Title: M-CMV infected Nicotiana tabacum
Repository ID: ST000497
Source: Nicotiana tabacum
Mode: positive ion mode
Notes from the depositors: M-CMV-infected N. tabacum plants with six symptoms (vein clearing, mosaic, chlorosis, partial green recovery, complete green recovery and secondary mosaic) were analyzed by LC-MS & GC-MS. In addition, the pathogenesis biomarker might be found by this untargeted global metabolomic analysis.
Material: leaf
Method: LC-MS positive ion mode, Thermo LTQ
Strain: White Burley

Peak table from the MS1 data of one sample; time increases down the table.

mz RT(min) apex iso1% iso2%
302.2 2.69 1.8e4 - -
375.4 2.69 1.2e4 - -
437.8 2.69 1.0e4 - -
347.3 2.69 5.4e4 - -
227.1 2.69 5.1e4 23 -
152.1 2.69 4.5e4 - -
357.4 2.69 4.4e4 - -
212.1 2.69 2.4e4 - -
348.3 2.69 2.1e4 - -
713.6 2.69 2.1e4 - -
346.3 2.69 1.0e4 - -
174.1 2.70 3.3e4 - -
303.5 2.70 2.1e4 - -
266.2 2.70 1.5e4 - -
334.2 2.70 1.2e4 - -
101.2 2.70 1.1e4 - -
309.2 2.70 1.0e4 - -
484.3 2.71 3.2e4 - -
702.2 2.71 2.6e4 - -
407.3 2.71 1.3e4 - -
160.2 2.71 1.2e4 - -
707.5 2.71 1.2e4 - -
289.4 2.71 1.2e4 - -
156.1 2.71 3.8e4 - -
158.1 2.71 1.7e4 - -
157.1 2.71 1.4e4 - -
448.3 2.71 1.1e4 42 -
210.1 2.72 2.1e4 - -
295.3 2.72 1.7e4 - -
194.1 2.72 1.3e4 - -
414.3 2.73 2.0e4 - -
165.1 2.73 1.6e4 - -
465.3 2.73 1.2e4 - -
80.2 2.73 9.9e3 - -
377.4 2.74 2.8e4 - -
378.5 2.74 1.8e4 - -
457.4 2.74 1.8e4 - -
419.3 2.74 1.5e4 - -
265.2 2.74 1.5e4 - -
460.1 2.74 1.2e4 - -
320.9 2.74 3.0e4 - -
427.5 2.74 1.7e4 - -
352.2 2.74 1.6e4 - -
721.4 2.74 1.4e4 - -
519.2 2.74 1.4e4 - -
321.7 2.74 1.1e4 - -
578.5 2.75 1.8e4 - -
640.6 2.75 1.7e4 - -
440.2 2.75 1.7e4 - -
357.3 2.75 1.6e4 - -
162.2 2.75 1.4e4 - -
300.0 2.75 1.1e4 - -
468.4 2.76 2.7e4 26 -
441.4 2.76 2.3e4 33 28
485.9 2.76 1.6e4 - -
501.0 2.76 1.4e4 - -
311.3 2.76 1.3e4 - -
591.9 2.76 1.2e4 - -
482.4 2.76 3.6e4 41 -
284.0 2.76 3.2e4 - -
231.3 2.76 3.1e4 - -
853.9 2.76 2.8e4 - -
327.2 2.76 2.0e4 - -
673.1 2.76 1.8e4 - -
380.1 2.76 1.6e4 - -
233.1 2.76 1.6e4 - -
439.3 2.76 1.5e4 - -
855.8 2.76 1.5e4 - -
260.0 2.76 1.5e4 - -
657.4 2.76 1.4e4 - -
466.4 2.76 1.3e4 - -
338.3 2.76 1.2e4 - -
500.2 2.76 1.2e4 - -
232.0 2.77 4.3e4 - -
479.9 2.77 4.3e4 46 -
653.3 2.77 3.3e4 52 -
154.1 2.77 2.7e4 - -
561.3 2.77 2.5e4 - -
510.1 2.77 2.5e4 17 23
272.2 2.77 2.1e4 - -
651.1 2.77 2.1e4 - -
626.5 2.77 1.9e4 - -
340.1 2.77 1.8e4 - -
230.4 2.77 1.8e4 - -
387.2 2.77 1.7e4 - -
407.4 2.77 1.4e4 - -
656.0 2.77 1.4e4 - -
384.2 2.77 1.4e4 - -
343.3 2.77 1.4e4 - -
652.2 2.77 1.4e4 - -
339.3 2.77 1.3e4 - -
386.1 2.77 1.3e4 - -
566.0 2.77 1.2e4 - -
366.3 2.77 1.2e4 - -
589.5 2.77 1.2e4 - -
638.4 2.77 1.1e4 - -
367.3 2.77 1.1e4 - -
658.3 2.77 1.0e4 68 -
350.4 2.77 1.0e4 - -
362.0 2.78 2.5e4 - -
425.4 2.78 2.2e4 - -
486.3 2.78 2.0e4 - -
349.4 2.78 1.7e4 - -
410.4 2.78 1.2e4 - -
496.5 2.78 1.2e4 - -
340.5 2.78 1.0e4 - -
583.2 2.78 1.0e4 - -
363.4 2.78 2.0e4 - -
160.2 2.78 1.8e4 - -
351.2 2.78 1.5e4 - -
498.1 2.78 1.4e4 - -
361.4 2.78 1.1e4 - -
362.4 2.79 1.9e4 - -
375.8 2.79 1.7e4 - -
440.4 2.79 1.3e4 - -
414.2 2.79 1.1e4 - -
364.4 2.79 1.1e4 - -
426.2 2.79 1.0e4 - -
430.4 2.80 5.6e4 45 -
282.2 2.80 3.2e4 - -
379.2 2.80 2.2e4 - -
429.4 2.80 1.3e4 - -
283.2 2.80 1.2e4 - -
177.1 2.80 1.1e4 - -
287.1 2.81 2.7e4 - -
374.4 2.81 2.3e4 - -
570.1 2.81 1.7e4 - -
245.3 2.81 1.6e4 - -
291.1 2.81 1.4e4 - -
358.3 2.81 2.0e4 - -
578.8 2.81 1.3e4 - -
235.1 2.81 1.3e4 - -
273.2 2.81 1.2e4 - -
254.1 2.81 1.1e4 - -
424.2 2.82 1.7e4 - -
175.1 2.82 1.6e4 - -
353.2 2.82 1.2e4 - -
328.4 2.82 1.1e4 - -
406.2 2.83 3.8e4 - -
411.4 2.83 3.6e4 - -
437.4 2.83 2.2e4 - -
438.3 2.83 1.3e4 - -
451.8 2.83 1.2e4 - -
369.3 2.83 1.2e4 - -
434.4 2.83 1.0e4 - -
375.3 2.84 3.8e4 - -
347.4 2.84 3.2e4 35 -
317.3 2.84 2.9e4 36 -
266.2 2.84 2.4e4 - -
174.1 2.84 2.1e4 - -
401.1 2.84 1.8e4 - -
341.4 2.84 1.8e4 - -
335.3 2.84 1.3e4 - -
340.3 2.84 3.7e4 - -
167.1 2.84 2.7e4 - -
339.3 2.84 2.4e4 - -
302.2 2.84 1.5e4 - -
334.3 2.84 1.3e4 - -
398.3 2.84 1.2e4 - -
193.2 2.84 1.0e4 - -
392.2 2.85 2.7e4 - -
332.1 2.85 2.3e4 - -
297.1 2.85 1.3e4 - -
86.2 2.85 1.2e4 - -
425.3 2.86 5.3e4 29 -
416.1 2.86 2.0e4 - -
298.1 2.86 1.1e4 - -
436.6 2.86 1.0e4 - -
456.2 2.86 1.0e4 - -
444.5 2.86 1.0e4 - -
188.1 2.87 4.5e4 - -
416.3 2.87 3.9e4 28 -
241.2 2.87 1.8e4 - -
337.1 2.87 1.2e4 - -
315.5 2.87 1.1e4 - -
245.2 2.88 1.6e4 - -
356.1 2.88 1.5e4 - -
361.3 2.88 1.0e4 - -
562.9 2.88 3.8e4 - -
339.2 2.88 1.5e4 - -
292.4 2.88 1.3e4 - -
355.4 2.88 1.1e4 - -
178.1 2.89 3.3e4 - -
286.2 2.89 2.7e4 - -
309.2 2.89 1.9e4 - -
347.4 2.89 1.9e4 - -
238.2 2.89 1.6e4 - -
578.5 2.89 1.4e4 - -
179.2 2.89 1.3e4 - -
522.2 2.89 1.2e4 53 -
243.2 2.89 1.1e4 - -
291.2 2.89 1.1e4 - -
600.5 2.89 1.0e4 54 -
435.7 2.89 9.9e3 - -
705.5 2.90 3.5e4 55 -
209.2 2.90 2.8e4 - -
311.5 2.90 1.4e4 - -
373.3 2.90 1.2e4 - -
395.3 2.90 1.1e4 - -
705.4 2.91 5.2e4 37 -
